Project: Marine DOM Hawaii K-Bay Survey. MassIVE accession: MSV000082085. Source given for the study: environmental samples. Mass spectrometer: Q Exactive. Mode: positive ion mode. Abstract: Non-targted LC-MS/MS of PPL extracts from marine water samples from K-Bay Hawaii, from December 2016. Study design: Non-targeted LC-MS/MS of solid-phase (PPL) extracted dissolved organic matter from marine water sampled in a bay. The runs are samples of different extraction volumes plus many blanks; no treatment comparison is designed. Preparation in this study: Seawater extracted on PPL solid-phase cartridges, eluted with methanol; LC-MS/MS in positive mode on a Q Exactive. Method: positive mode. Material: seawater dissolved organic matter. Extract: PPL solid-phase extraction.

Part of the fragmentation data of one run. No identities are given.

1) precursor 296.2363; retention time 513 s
296.2365=1000; 256.1599=54; 255.1565=277

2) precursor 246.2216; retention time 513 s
246.2215=1000; 229.1225=18; 215.1063=13; 211.1117=9; 187.1118=12; 177.1277=8; 173.0969=8; 169.1012=8;
163.1118=8; 159.1170=7; 145.1010=5; 131.0854=6; 124.0870=174; 105.0698=5

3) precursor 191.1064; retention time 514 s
191.1067=115; 174.0997=64; 173.0962=339; 167.9772=36; 149.0960=53; 146.1045=94; 145.1012=620; 133.0648=68;
132.0889=49; 131.0855=340; 128.0193=66; 119.0491=1000; 117.0698=57; 105.0700=85; 100.0756=52; 91.0542=64

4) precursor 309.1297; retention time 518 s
309.1303=1000; 292.2034=6

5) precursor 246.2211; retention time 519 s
246.2215=1000; 229.1592=5; 229.1223=16; 215.1065=15; 201.1278=7; 187.1117=18; 177.1275=6; 169.1016=10;
163.1120=8; 159.1162=6; 149.0960=5; 148.0867=7; 145.1008=7; 124.0870=171

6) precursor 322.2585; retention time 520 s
305.1740=72; 304.2042=38; 287.1635=36; 262.2140=124; 259.1691=37; 173.1441=85; 172.1414=1000; 171.1380=946;
164.9197=156; 107.0854=34; 95.0854=44

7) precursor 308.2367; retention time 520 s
308.2367=1000; 291.1941=7; 291.1583=7; 277.1440=7; 276.1228=10; 273.1473=7; 259.1330=8; 245.1532=8;
233.1536=8; 231.1377=10; 171.1378=9; 171.1164=6; 163.1122=8; 147.0812=5; 145.1008=6; 135.1172=6;
135.0803=7; 133.1010=7; 123.0803=8; 121.1011=9; 119.0854=10; 109.1010=8; 109.0647=8; 107.0854=11;
95.0854=7; 81.0700=7

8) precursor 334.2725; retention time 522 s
334.2739=1000; 317.2107=55; 317.1750=123; 316.2019=46; 303.1578=103; 299.1638=85; 289.1787=74; 275.1636=71;
271.1683=91; 257.1526=46; 243.1379=45; 233.1170=49; 231.1389=43; 222.1488=117; 217.1224=48; 215.1067=46;
203.1063=45; 187.1120=43; 173.0962=52; 171.1171=54; 163.1116=52; 159.1167=57; 157.1015=44; 145.1014=67;
135.0801=105; 133.1010=46; 121.1013=47; 119.0856=75; 109.1012=51; 109.0648=49; 107.0856=76; 105.0701=45;
95.0855=55; 93.0699=43; 89.0599=55; 81.0701=48

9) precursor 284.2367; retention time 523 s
284.2367=1000; 253.1406=14; 244.2269=269; 240.2321=10; 198.2214=55; 76.0395=21

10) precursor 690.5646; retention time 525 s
289.1948=48; 288.1898=59; 245.2308=159; 244.2269=1000; 198.2219=136

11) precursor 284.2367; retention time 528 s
284.2368=1000; 244.2270=428; 198.2215=74; 76.0396=28

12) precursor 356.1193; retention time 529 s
325.0938=385; 324.0931=1000; 309.0620=34; 308.0615=91; 297.0447=33; 288.1907=37; 285.0231=38; 284.0254=183;
283.0261=31; 282.0465=45; 266.0147=42; 220.9348=50; 90.9766=41

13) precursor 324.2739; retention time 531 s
308.2509=226; 307.2476=874; 307.0503=37; 306.2203=38; 283.1362=37; 233.1742=47; 231.1952=93; 225.0430=37;
191.1643=67; 175.1329=268; 174.1570=143; 173.1537=984; 171.1378=97; 164.9189=33; 159.1381=93; 157.1223=47;
118.0944=76; 117.0910=1000; 116.1150=74; 115.1118=829; 115.0755=142; 102.0994=37; 101.0962=577; 99.0805=101;
97.1014=49; 97.0649=32; 87.0442=39; 81.0702=34

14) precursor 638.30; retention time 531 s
529.2289=36; 417.6746=30; 345.1541=191; 277.1284=34; 259.1162=203; 244.2628=52; 241.1065=121; 191.0907=70;
189.0908=41; 184.0728=36; 173.0811=143; 156.0734=72; 155.0704=1000; 140.0681=36; 131.0857=33; 117.8843=30;
107.0853=42; 105.0546=34; 95.9314=33; 91.0543=38; 87.0441=269; 81.0699=38

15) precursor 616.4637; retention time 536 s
447.3493=65; 233.1746=96; 176.1361=48; 175.1329=444; 118.0946=70; 117.0910=1000; 115.0752=103; 101.0962=39;
99.0804=49

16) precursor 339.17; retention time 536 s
339.1747=1000; 325.1539=21; 324.1503=70; 323.1429=17; 322.2524=95; 309.1263=22; 283.0391=13; 257.0598=10;
239.0493=12; 219.1742=21; 177.0548=87; 165.9714=10; 150.0269=14; 149.0234=317; 130.0863=245; 123.0804=10;
113.0594=12; 107.0857=10; 105.0335=31; 95.0856=11; 84.0810=70; 81.0700=13

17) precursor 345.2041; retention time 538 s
345.2044=1000; 329.1737=13; 328.3009=29; 328.2634=16; 328.2025=18; 327.1948=14; 327.1597=17; 311.1642=17;
301.1791=12; 299.1633=30; 286.1804=28; 267.1378=12; 239.1442=13; 225.1648=14; 220.1345=18; 201.1274=16;
199.1485=13; 187.1120=14; 185.0958=12; 183.1176=16; 159.1171=14; 157.1013=14; 147.1173=16; 145.1013=30;
135.0807=15; 133.1010=18; 121.1015=15; 119.0857=34; 109.1013=40; 107.0855=37; 105.0700=29; 95.0855=15;
93.0697=15; 91.0542=28; 87.0440=15; 81.0700=33

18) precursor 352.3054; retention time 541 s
352.3037=64; 308.2510=149; 307.2471=708; 231.1954=47; 193.1434=42; 175.1332=68; 174.1570=129; 173.1537=1000;
117.0910=390; 116.1151=61; 115.1117=687; 101.0961=71; 97.1011=35

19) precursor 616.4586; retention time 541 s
447.3461=103; 244.2624=56; 233.1747=139; 176.1360=37; 175.1329=417; 118.0940=59; 117.0910=1000; 115.0754=132;
101.0962=38; 99.0805=49

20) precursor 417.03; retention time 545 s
417.0299=1000; 381.0538=40; 326.0304=18; 325.0268=129; 289.1408=36; 288.2892=198; 256.1603=91; 255.1565=549;
197.1145=36; 187.1113=28; 155.0678=87; 139.0731=99; 123.0803=19; 119.0853=19; 117.0909=31; 113.0595=38;
107.0858=18; 106.0863=19; 95.0855=18; 87.0440=17; 85.0650=17; 81.0700=20; 79.0546=18

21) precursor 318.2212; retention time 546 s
318.2215=1000; 301.2711=29; 301.1795=66; 300.2673=65; 283.1693=29; 277.1395=45; 273.1852=33; 262.9996=86;
171.1169=24; 159.1171=25; 157.1013=29; 145.1013=28; 133.1010=26; 121.1012=28; 119.0856=29; 114.0631=77;
113.0597=796; 109.1013=32; 107.0856=33; 95.0853=39; 81.0701=28

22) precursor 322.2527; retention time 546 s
322.2525=1000; 305.2085=6; 291.1575=8; 287.1647=8; 281.1908=8; 278.1499=8; 259.2055=8; 259.1689=6;
173.1321=9; 171.1379=5; 165.0906=7; 161.0959=8; 133.1010=6; 121.1012=10; 109.1010=6; 107.0855=9;
95.0854=8; 93.0700=7; 81.0699=5

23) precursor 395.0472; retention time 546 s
361.2011=44; 355.1890=60; 235.1322=37; 203.9153=46; 202.9118=1000; 145.1012=40; 121.1010=42; 119.0855=38;
115.0754=66; 99.0441=40; 95.0858=42; 93.0698=36; 87.0444=32; 74.9999=394

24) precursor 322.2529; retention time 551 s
322.2528=1000; 251.1255=18; 121.1011=7; 109.1009=5

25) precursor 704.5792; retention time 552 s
602.3028=36; 404.8772=34; 298.8199=37; 288.2877=65; 259.2450=141; 258.2428=1000; 199.2253=32; 198.2213=149;
161.0966=43; 153.0472=34; 119.0854=49; 107.0856=33; 81.0700=47

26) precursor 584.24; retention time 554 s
259.2461=193; 258.2426=1000; 198.2216=162; 90.0550=58

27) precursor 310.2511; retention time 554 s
310.2520=1000; 293.1750=8; 255.1225=20; 237.1120=107; 209.1172=133; 191.1062=6; 181.0495=6; 153.0546=11

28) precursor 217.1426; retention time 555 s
204.1313=68; 203.1277=473; 171.1015=37; 157.1223=73; 153.0910=168; 149.1326=45; 135.0804=237; 126.0994=108;
125.0961=1000; 111.0804=38; 108.0889=31; 107.0855=300; 98.9842=39; 98.1046=68; 97.1012=749; 93.0699=78;
83.0857=230; 81.0701=72; 79.0545=78

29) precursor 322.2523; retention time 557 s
322.2527=1000; 251.1255=21; 187.0965=8

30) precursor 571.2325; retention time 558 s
571.2336=1000; 471.1803=57; 468.1909=45; 467.1872=144; 447.3441=12; 386.1486=15; 385.1471=162; 382.1545=73;
381.1524=254; 381.1098=14; 367.1348=39; 300.1113=16; 299.1092=227; 299.0772=11; 296.1196=71; 295.1148=366;
282.1011=21; 281.0991=249; 281.0699=12; 245.2668=39; 244.2634=295; 241.1613=40; 213.0737=151; 209.0784=196;
196.0652=20; 195.0629=197; 159.1172=12; 135.0796=15; 133.1008=11; 125.0591=15; 119.0847=11; 109.1010=19;
107.0854=12; 95.0491=18; 87.0440=12; 81.0697=17
